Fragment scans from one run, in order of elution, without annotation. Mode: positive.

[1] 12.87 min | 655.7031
| Mass | I(rel) (%) |
| ---: | ---: |
| 138.0689 | 11 |
| 158.9689 | 9 |
| 175.1467 | 11 |
| 246.1087 | 10 |
| 307.0070 | 10 |
| 315.1914 | 10 |
| 338.8869 | 10 |
| 395.2529 | 10 |
| 409.7926 | 11 |
| 438.2986 | 20 |
| 443.9603 | 12 |
| 446.2932 | 10 |
| 475.3201 | 10 |
| 482.3193 | 11 |
| 489.3345 | 10 |
| 489.8449 | 10 |
| 553.3651 | 9 |
| 563.3943 | 9 |
| 580.6678 | 11 |
| 605.3947 | 10 |
| 649.9436 | 11 |
| 655.7028 | 100 |

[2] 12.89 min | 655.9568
| Mass | I(rel) (%) |
| ---: | ---: |
| 358.1130 | 17 |
| 388.2596 | 17 |
| 394.2420 | 19 |
| 417.2688 | 18 |
| 453.9776 | 18 |
| 463.3097 | 19 |
| 467.8308 | 22 |
| 475.8063 | 18 |
| 477.3097 | 21 |
| 482.3112 | 20 |
| 496.3454 | 17 |
| 504.3386 | 20 |
| 521.2510 | 26 |
| 540.3608 | 31 |
| 562.8817 | 20 |
| 587.5002 | 20 |
| 591.4000 | 18 |
| 643.1153 | 17 |
| 645.6334 | 19 |
| 654.1271 | 17 |
| 654.3903 | 19 |
| 655.9576 | 100 |

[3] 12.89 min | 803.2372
| Mass | I(rel) (%) |
| ---: | ---: |
| 108.0925 | 6 |
| 157.1072 | 9 |
| 191.0327 | 5 |
| 247.8336 | 5 |
| 265.1899 | 7 |
| 370.2105 | 5 |
| 389.2550 | 6 |
| 390.2617 | 5 |
| 409.2696 | 10 |
| 438.7946 | 5 |
| 456.7095 | 5 |
| 487.3407 | 5 |
| 505.3391 | 6 |
| 563.3842 | 10 |
| 583.4076 | 8 |
| 583.9063 | 6 |
| 612.9331 | 5 |
| 641.4437 | 5 |
| 762.0103 | 6 |
| 762.3067 | 6 |
| 782.5224 | 5 |
| 803.2332 | 100 |

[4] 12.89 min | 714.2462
| Mass | I(rel) (%) |
| ---: | ---: |
| 115.0798 | 30 |
| 158.9641 | 27 |
| 240.9778 | 26 |
| 260.9274 | 28 |
| 319.7404 | 26 |
| 322.1836 | 31 |
| 327.2361 | 40 |
| 343.2271 | 28 |
| 349.1984 | 29 |
| 382.9173 | 30 |
| 383.2481 | 31 |
| 387.2632 | 32 |
| 388.0264 | 27 |
| 392.9171 | 26 |
| 418.2609 | 28 |
| 429.0384 | 28 |
| 536.5114 | 28 |
| 599.3892 | 41 |
| 612.9369 | 28 |
| 690.4633 | 30 |
| 711.1558 | 29 |
| 714.2515 | 100 |

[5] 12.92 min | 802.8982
| Mass | I(rel) (%) |
| ---: | ---: |
| 85.0660 | 6 |
| 117.0958 | 7 |
| 158.9680 | 7 |
| 244.1663 | 6 |
| 273.6962 | 5 |
| 332.0270 | 6 |
| 343.2187 | 5 |
| 351.7604 | 7 |
| 352.2452 | 6 |
| 380.7590 | 8 |
| 389.2512 | 9 |
| 408.9572 | 6 |
| 409.2836 | 8 |
| 467.3325 | 8 |
| 525.8570 | 6 |
| 554.3864 | 7 |
| 583.4120 | 8 |
| 583.8838 | 6 |
| 621.4274 | 6 |
| 737.5093 | 7 |
| 801.1543 | 6 |
| 802.8996 | 100 |

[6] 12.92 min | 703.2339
| Mass | I(rel) (%) |
| ---: | ---: |
| 163.0041 | 22 |
| 193.0240 | 13 |
| 255.1692 | 14 |
| 328.2415 | 15 |
| 343.2374 | 17 |
| 365.2281 | 14 |
| 377.2272 | 13 |
| 391.2433 | 16 |
| 449.3124 | 15 |
| 465.3264 | 14 |
| 467.3096 | 14 |
| 490.3197 | 20 |
| 497.3216 | 15 |
| 504.3317 | 14 |
| 528.3635 | 15 |
| 562.3731 | 13 |
| 606.4072 | 13 |
| 649.1272 | 14 |
| 666.9755 | 13 |
| 670.2603 | 14 |
| 698.9029 | 19 |
| 703.2407 | 100 |

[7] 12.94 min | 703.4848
| Mass | I(rel) (%) |
| ---: | ---: |
| 90.9788 | 22 |
| 158.9822 | 24 |
| 209.1225 | 21 |
| 235.0181 | 23 |
| 255.0831 | 22 |
| 366.2457 | 21 |
| 405.1824 | 27 |
| 426.9641 | 24 |
| 453.3070 | 23 |
| 467.8101 | 23 |
| 525.3665 | 22 |
| 525.4650 | 21 |
| 545.3729 | 22 |
| 554.3651 | 34 |
| 584.9038 | 21 |
| 603.2431 | 24 |
| 607.4299 | 21 |
| 620.4125 | 49 |
| 627.4501 | 24 |
| 686.4619 | 21 |
| 701.4949 | 23 |
| 703.4860 | 100 |

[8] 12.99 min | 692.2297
| Mass | I(rel) (%) |
| ---: | ---: |
| 117.0936 | 27 |
| 198.9993 | 27 |
| 205.1227 | 26 |
| 221.0138 | 25 |
| 222.0162 | 28 |
| 301.1700 | 24 |
| 316.1910 | 27 |
| 350.2357 | 25 |
| 393.1681 | 24 |
| 416.7729 | 30 |
| 453.2894 | 28 |
| 457.9196 | 25 |
| 458.3196 | 25 |
| 525.8755 | 25 |
| 542.6930 | 25 |
| 562.3759 | 27 |
| 569.3860 | 24 |
| 619.4142 | 26 |
| 655.9619 | 28 |
| 671.4644 | 26 |
| 689.2446 | 26 |
| 692.2305 | 100 |

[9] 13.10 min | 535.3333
| Mass | I(rel) (%) |
| ---: | ---: |
| 132.9889 | 10 |
| 147.9861 | 10 |
| 158.9686 | 9 |
| 163.0017 | 12 |
| 191.1502 | 9 |
| 246.1145 | 9 |
| 267.0598 | 10 |
| 297.1641 | 11 |
| 312.3250 | 10 |
| 317.1992 | 9 |
| 319.1708 | 11 |
| 320.1127 | 13 |
| 345.2063 | 9 |
| 352.2448 | 11 |
| 354.9925 | 16 |
| 359.1848 | 9 |
| 377.0761 | 9 |
| 379.8142 | 11 |
| 399.2897 | 11 |
| 400.1446 | 9 |
| 533.3324 | 20 |
| 535.3321 | 100 |

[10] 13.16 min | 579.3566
| Mass | I(rel) (%) |
| ---: | ---: |
| 155.0337 | 9 |
| 172.9928 | 9 |
| 184.9861 | 8 |
| 188.9438 | 12 |
| 230.1006 | 9 |
| 234.9813 | 9 |
| 235.0209 | 11 |
| 245.0767 | 9 |
| 275.0192 | 10 |
| 327.2338 | 43 |
| 329.2377 | 11 |
| 343.0525 | 10 |
| 345.2502 | 8 |
| 363.1172 | 9 |
| 373.2453 | 8 |
| 377.1606 | 9 |
| 441.0776 | 13 |
| 441.2302 | 9 |
| 493.2634 | 10 |
| 549.2557 | 10 |
| 576.3384 | 8 |
| 579.3589 | 100 |

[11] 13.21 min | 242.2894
| Mass | I(rel) (%) |
| ---: | ---: |
| 84.9542 | 8 |
| 91.9493 | 7 |
| 100.1143 | 12 |
| 114.9590 | 10 |
| 115.9820 | 9 |
| 120.0594 | 7 |
| 125.9904 | 9 |
| 128.1462 | 12 |
| 129.0706 | 9 |
| 130.1565 | 9 |
| 142.1620 | 56 |
| 143.9728 | 10 |
| 147.0953 | 10 |
| 148.0855 | 10 |
| 150.9710 | 7 |
| 184.2105 | 44 |
| 185.2148 | 10 |
| 186.2287 | 32 |
| 187.2267 | 9 |
| 198.2300 | 15 |
| 228.9056 | 8 |
| 242.2901 | 100 |

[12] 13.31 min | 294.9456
| Mass | I(rel) (%) |
| ---: | ---: |
| 45.9106 | 8 |
| 115.9668 | 100 |
| 116.9684 | 11 |
| 117.9623 | 48 |
| 119.9551 | 9 |
| 133.9779 | 29 |
| 135.9735 | 17 |
| 157.0921 | 10 |
| 173.0982 | 11 |
| 185.9804 | 8 |
| 211.9511 | 9 |
| 213.9481 | 11 |
| 215.9566 | 9 |
| 227.0299 | 9 |
| 229.9649 | 15 |
| 247.9178 | 9 |
| 247.9754 | 9 |
| 249.9638 | 11 |
| 252.9830 | 9 |
| 254.2952 | 9 |
| 256.1357 | 8 |
| 264.1385 | 9 |

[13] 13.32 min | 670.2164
| Mass | I(rel) (%) |
| ---: | ---: |
| 113.0950 | 19 |
| 158.9651 | 21 |
| 205.0264 | 18 |
| 216.0618 | 28 |
| 257.1453 | 17 |
| 286.1820 | 18 |
| 315.1921 | 17 |
| 321.1956 | 17 |
| 371.2360 | 18 |
| 391.2870 | 18 |
| 395.2530 | 20 |
| 453.8161 | 18 |
| 460.3102 | 18 |
| 537.6995 | 18 |
| 562.8850 | 18 |
| 610.0751 | 18 |
| 634.4575 | 22 |
| 647.4525 | 18 |
| 666.4656 | 30 |
| 667.4180 | 84 |
| 668.4191 | 50 |
| 670.2146 | 100 |

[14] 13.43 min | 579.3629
| Mass | I(rel) (%) |
| ---: | ---: |
| 125.0236 | 8 |
| 170.0612 | 10 |
| 185.0024 | 8 |
| 205.0712 | 9 |
| 215.1125 | 8 |
| 227.0950 | 9 |
| 237.1133 | 9 |
| 247.0570 | 8 |
| 264.1506 | 8 |
| 275.0490 | 9 |
| 327.2324 | 21 |
| 335.2213 | 8 |
| 343.2296 | 9 |
| 361.1010 | 9 |
| 366.1237 | 8 |
| 369.1693 | 8 |
| 373.2443 | 17 |
| 374.2378 | 10 |
| 405.2381 | 9 |
| 417.2271 | 9 |
| 445.0629 | 8 |
| 579.3620 | 100 |

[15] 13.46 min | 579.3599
| Mass | I(rel) (%) |
| ---: | ---: |
| 132.9883 | 12 |
| 199.0604 | 10 |
| 233.0893 | 13 |
| 245.3005 | 11 |
| 250.0368 | 11 |
| 266.0015 | 10 |
| 271.8630 | 11 |
| 298.8517 | 11 |
| 300.9932 | 12 |
| 327.2332 | 22 |
| 337.1674 | 12 |
| 344.2493 | 11 |
| 353.2332 | 11 |
| 371.2571 | 10 |
| 373.2380 | 15 |
| 392.0286 | 11 |
| 399.1200 | 12 |
| 442.4474 | 10 |
| 447.1516 | 11 |
| 453.2462 | 11 |
| 577.3240 | 12 |
| 579.3591 | 100 |

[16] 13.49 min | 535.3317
| Mass | I(rel) (%) |
| ---: | ---: |
| 178.0119 | 9 |
| 184.8992 | 9 |
| 184.9851 | 11 |
| 202.0444 | 9 |
| 203.0686 | 10 |
| 213.0119 | 10 |
| 231.0540 | 9 |
| 240.9082 | 9 |
| 287.1093 | 11 |
| 301.0619 | 9 |
| 301.2119 | 10 |
| 317.2795 | 10 |
| 333.0005 | 9 |
| 333.1855 | 10 |
| 339.9838 | 9 |
| 343.2213 | 20 |
| 401.1365 | 14 |
| 401.3048 | 10 |
| 421.1700 | 9 |
| 532.3777 | 9 |
| 533.3574 | 10 |
| 535.3301 | 100 |

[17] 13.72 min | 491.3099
| Mass | I(rel) (%) |
| ---: | ---: |
| 90.9761 | 11 |
| 100.8597 | 9 |
| 142.9350 | 11 |
| 148.9969 | 16 |
| 155.9954 | 10 |
| 158.9691 | 9 |
| 178.9321 | 9 |
| 190.9915 | 9 |
| 193.0148 | 11 |
| 194.0228 | 9 |
| 198.0084 | 10 |
| 221.0130 | 14 |
| 255.0999 | 12 |
| 280.8169 | 10 |
| 288.0587 | 10 |
| 300.2058 | 9 |
| 327.2310 | 20 |
| 363.7902 | 10 |
| 423.2031 | 10 |
| 479.4777 | 9 |
| 489.3194 | 19 |
| 491.3067 | 100 |

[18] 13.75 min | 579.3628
| Mass | I(rel) (%) |
| ---: | ---: |
| 90.9818 | 9 |
| 111.0454 | 12 |
| 136.0119 | 9 |
| 145.9094 | 10 |
| 146.9173 | 8 |
| 186.8873 | 8 |
| 235.0221 | 8 |
| 243.0859 | 8 |
| 245.0811 | 8 |
| 255.0746 | 15 |
| 279.0156 | 11 |
| 327.2372 | 13 |
| 333.1590 | 8 |
| 343.0822 | 9 |
| 343.2290 | 13 |
| 350.1822 | 9 |
| 361.1556 | 9 |
| 373.2425 | 10 |
| 413.1339 | 8 |
| 443.1197 | 9 |
| 445.1360 | 9 |
| 579.3635 | 100 |

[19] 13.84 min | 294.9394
| Mass | I(rel) (%) |
| ---: | ---: |
| 90.9740 | 10 |
| 97.9577 | 11 |
| 100.9593 | 10 |
| 115.9632 | 100 |
| 117.9591 | 90 |
| 118.9616 | 12 |
| 119.9567 | 21 |
| 119.9981 | 14 |
| 126.9668 | 10 |
| 133.9739 | 21 |
| 135.9323 | 12 |
| 138.0520 | 10 |
| 143.9818 | 9 |
| 150.9581 | 10 |
| 158.9760 | 13 |
| 188.0289 | 13 |
| 211.9474 | 12 |
| 229.9567 | 13 |
| 231.1199 | 9 |
| 231.9427 | 10 |
| 247.9720 | 18 |
| 254.2798 | 15 |

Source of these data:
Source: Mus musculus
Instrument: maXis
This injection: treatment stage: Treatment; time: day of treatment: d2; treatment: drinking water only (control); method: C18 reverse phase, positive ESI LC-MS/MS; material: feces
